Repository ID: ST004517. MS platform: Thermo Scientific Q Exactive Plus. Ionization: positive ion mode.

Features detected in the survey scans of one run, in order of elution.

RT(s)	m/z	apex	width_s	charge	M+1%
642	577.850	1.9e6	3	2	82
642	598.834	1.9e6	5	2	66
642	590.321	1.2e6	4	2	53
642	572.353	8.9e5	5	-	-
642	567.846	8.9e5	6	2	62
642	572.102	8.9e5	6	2	72
642	563.589	8.4e5	5	2	68
642	568.096	8.4e5	5	-	-
642	563.840	8.0e5	4	-	-
642	582.859	7.9e5	4	-	-
642	559.583	7.3e5	5	1	21
642	578.603	6.8e5	3	-	-
642	587.116	6.7e5	4	-	-
642	559.332	6.6e5	10	2	81
642	462.682	5.2e5	3	-	-
642	466.087	5.2e5	4	-	-
642	299.139	4.9e5	4	-	-
642	163.039	2.3e6	6	1	9
642	605.709	1.7e6	4	3	83
642	600.034	5.3e5	5	-	-
643	474.893	7.1e5	4	-	-
643	462.233	6.1e5	4	-	-
644	601.877	2.2e6	4	2	45
644	593.364	2.2e6	3	-	-
644	597.621	2.0e6	3	-	-
644	589.107	2.0e6	3	2	39
644	587.616	1.8e6	6	-	-
644	588.856	1.7e6	4	2	78
644	587.365	1.7e6	6	2	65
644	597.370	1.7e6	4	2	81
644	593.113	1.7e6	3	2	85
644	606.635	1.5e6	4	-	-
644	601.627	1.5e6	4	2	101
644	583.360	8.2e5	6	-	-
644	574.846	8.1e5	4	1	26
644	471.488	7.7e5	3	-	-
644	579.103	7.6e5	5	1	60
644	593.866	7.3e5	3	-	-
644	471.287	7.3e5	4	-	-
644	598.122	6.8e5	4	-	-
644	570.590	6.6e5	5	1	23
644	574.596	6.5e5	5	2	96
644	570.339	6.3e5	5	2	72
644	578.852	6.2e5	6	2	90
644	474.692	5.8e5	4	-	-
644	569.097	5.7e5	6	-	-
644	588.118	5.5e5	6	-	-
644	471.688	5.4e5	3	-	-
644	478.298	5.1e5	6	-	-
644	488.314	4.3e5	5	-	-
645	620.719	1.2e6	4	3	57
645	563.823	9.9e5	5	2	42
645	592.324	9.3e5	7	2	50
645	488.514	5.5e5	5	-	-
645	595.694	4.6e5	4	3	78
645	555.310	4.3e5	6	2	37
646	616.890	3.4e6	4	2	83
646	598.622	1.7e6	6	-	-
646	608.627	1.4e6	4	2	38
646	620.848	1.4e6	5	2	66
646	612.884	1.4e6	4	2	44
646	497.119	1.3e6	4	-	-
646	497.520	1.1e6	4	-	-
646	612.633	1.1e6	4	2	88
646	464.300	9.4e5	5	1	27
646	612.335	9.2e5	5	2	53
646	493.914	7.0e5	4	-	-
646	480.092	6.9e5	4	-	-
646	487.104	6.8e5	4	-	-
646	599.124	6.0e5	6	-	-
646	486.903	5.4e5	3	-	-
646	480.493	5.0e5	4	-	-
646	493.714	4.6e5	4	-	-
646	497.319	1.6e6	4	-	-
646	617.642	1.4e6	4	-	-
646	604.371	1.4e6	4	-	-
646	600.114	1.3e6	4	2	37
646	608.376	1.2e6	4	2	95
646	604.120	1.1e6	4	2	89
646	599.863	1.1e6	4	2	77
646	480.293	7.7e5	4	-	-
646	594.363	7.1e5	7	-	-
646	483.698	7.1e5	4	-	-
646	483.498	6.1e5	4	-	-
646	590.110	5.8e5	6	-	-
646	483.899	5.8e5	4	-	-
646	497.720	5.4e5	4	-	-
646	604.872	4.9e5	4	-	-
646	585.602	4.9e5	5	2	82
646	581.597	4.9e5	5	-	-
646	585.854	4.9e5	4	-	-
646	490.308	4.5e5	2	-	-
647	442.316	9.8e5	3	-	-
647	371.258	8.0e5	3	-	-
648	628.147	3.5e6	4	-	-
648	627.896	2.7e6	4	2	87
648	506.125	2.4e6	4	-	-
648	505.924	1.8e6	4	-	-
648	609.629	1.6e6	5	2	37
648	609.378	1.5e6	6	2	75
